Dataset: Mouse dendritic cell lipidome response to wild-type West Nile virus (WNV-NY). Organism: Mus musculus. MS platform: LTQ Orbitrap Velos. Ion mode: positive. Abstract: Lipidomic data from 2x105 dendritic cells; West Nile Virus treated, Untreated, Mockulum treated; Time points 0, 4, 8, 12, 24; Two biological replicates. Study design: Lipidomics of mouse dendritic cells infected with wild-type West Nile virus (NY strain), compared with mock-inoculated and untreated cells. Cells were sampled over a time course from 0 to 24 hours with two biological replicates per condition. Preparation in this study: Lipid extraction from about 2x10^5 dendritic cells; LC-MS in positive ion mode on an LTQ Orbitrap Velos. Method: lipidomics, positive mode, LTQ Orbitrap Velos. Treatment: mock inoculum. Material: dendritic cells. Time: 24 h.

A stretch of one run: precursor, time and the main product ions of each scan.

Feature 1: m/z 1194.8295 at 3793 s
563.293 20
619.363 24
675.427 39
729.354 63
731.456 57
785.250 100
787.539 12
841.262 99
897.396 45
953.506 14

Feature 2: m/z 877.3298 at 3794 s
577.550 5
604.647 4
611.494 6
792.614 5
818.667 4
820.559 4
821.583 6
842.453 4
859.272 100
860.314 10

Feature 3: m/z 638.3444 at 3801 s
269.250 4
283.265 5
311.296 3
337.026 3
393.088 7
394.094 6
525.185 8
526.188 29
581.248 13
582.250 100

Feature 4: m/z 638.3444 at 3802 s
283.321 2
526.133 3
566.733 2
580.604 3
581.307 15
582.322 100
583.365 7
593.739 7
619.889 4
621.251 40

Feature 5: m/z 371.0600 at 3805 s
129.026 8
147.028 7
195.046 22
241.168 5
259.169 22
295.003 10
310.967 7
329.014 100
353.195 20
355.045 20

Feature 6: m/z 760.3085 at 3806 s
184.075 57
185.079 3
314.308 89
508.025 3
760.309 100

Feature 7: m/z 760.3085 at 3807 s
184.013 93
185.065 8
268.300 8
314.268 100
315.284 5
508.049 29
520.040 5

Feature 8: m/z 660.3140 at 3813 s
314.316 100
315.321 18
336.293 5
376.146 3
408.054 21
420.145 4
641.719 4
642.745 6
643.736 3

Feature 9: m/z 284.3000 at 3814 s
158.120 20
214.258 7
224.177 4
228.287 6
247.305 9
248.304 8
249.204 52
256.272 16
266.243 18
267.272 100

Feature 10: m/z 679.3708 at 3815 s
309.287 15
321.921 42
323.296 54
381.372 13
547.436 10
621.754 16
623.472 24
660.792 24
661.535 99
662.534 100

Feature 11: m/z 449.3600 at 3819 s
99.123 12
141.111 35
142.104 26
289.079 16
290.202 57
291.191 38
308.348 15
309.209 17
431.442 100
432.507 9

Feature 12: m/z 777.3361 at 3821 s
309.326 10
311.270 12
388.356 8
390.332 18
391.329 17
392.303 8
635.536 17
636.556 100
759.742 15
760.403 22

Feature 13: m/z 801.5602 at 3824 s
184.075 30
219.176 3
270.318 100
338.345 25
491.034 3
505.050 41

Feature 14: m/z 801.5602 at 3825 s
184.115 6
203.066 9
219.118 100
270.289 36
338.348 12
505.110 8
672.455 3
728.452 8
783.934 18
784.584 24

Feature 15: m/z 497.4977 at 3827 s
311.217 2
425.510 20
440.323 6
441.246 14
461.539 3
479.522 100
480.511 14

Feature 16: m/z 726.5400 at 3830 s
361.259 18
362.283 29
363.287 26
364.250 84
365.236 100
366.243 56
390.294 7
585.533 66
708.554 38
709.566 12

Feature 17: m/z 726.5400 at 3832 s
361.278 16
362.278 30
363.250 19
364.251 76
365.234 90
366.238 54
390.281 13
585.511 100
708.583 52
709.582 9

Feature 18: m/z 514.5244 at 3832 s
174.151 2
293.074 5
305.079 3
309.052 16
311.087 6
349.137 2
365.116 100
367.149 56
403.095 19
459.158 60

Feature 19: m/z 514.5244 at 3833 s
349.067 40
365.079 86
366.059 3
367.156 5
381.361 4
407.692 4
459.126 100
465.515 3
496.446 15
497.389 11

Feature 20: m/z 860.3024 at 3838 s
104.072 2
184.075 27
314.308 100
608.019 3
860.303 86

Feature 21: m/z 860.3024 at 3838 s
183.999 16
268.229 10
314.277 100
315.329 15
608.033 37
620.155 10
650.181 6
762.256 4

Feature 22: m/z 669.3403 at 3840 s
277.251 12
283.280 3
295.245 92
311.389 3
340.001 35
613.221 4
624.433 3
650.515 7
651.630 31
652.307 100

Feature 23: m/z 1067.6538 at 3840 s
787.338 10
843.402 50
899.465 76
955.528 100
1011.590 25
1067.651 2

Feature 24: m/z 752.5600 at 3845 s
362.263 6
364.265 11
365.276 11
366.248 5
389.336 6
390.297 13
391.285 20
392.305 17
611.563 100
734.632 12

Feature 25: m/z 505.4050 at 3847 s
181.117 6
225.127 6
283.275 8
365.351 6
379.200 12
407.473 6
439.499 6
449.468 6
487.533 100
488.364 34

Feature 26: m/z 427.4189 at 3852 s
95.087 85
97.103 66
109.102 58
111.046 54
184.073 64
216.045 49
235.788 45
312.926 90
349.056 42
409.384 100

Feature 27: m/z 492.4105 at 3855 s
228.175 10
265.264 2
282.218 16
447.318 100
474.456 9
475.473 4

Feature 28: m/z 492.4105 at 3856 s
228.214 10
282.274 17
446.319 4
447.373 100
474.447 10
475.338 5

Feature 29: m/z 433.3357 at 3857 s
127.110 56
141.102 59
148.967 22
275.107 100
289.207 77
293.144 25
307.205 27
321.000 34
377.189 25
415.415 36

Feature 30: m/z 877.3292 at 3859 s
164.008 69
184.075 24
241.158 37
270.185 58
299.237 13
382.177 100
383.180 27
658.430 12
659.432 12
821.540 12
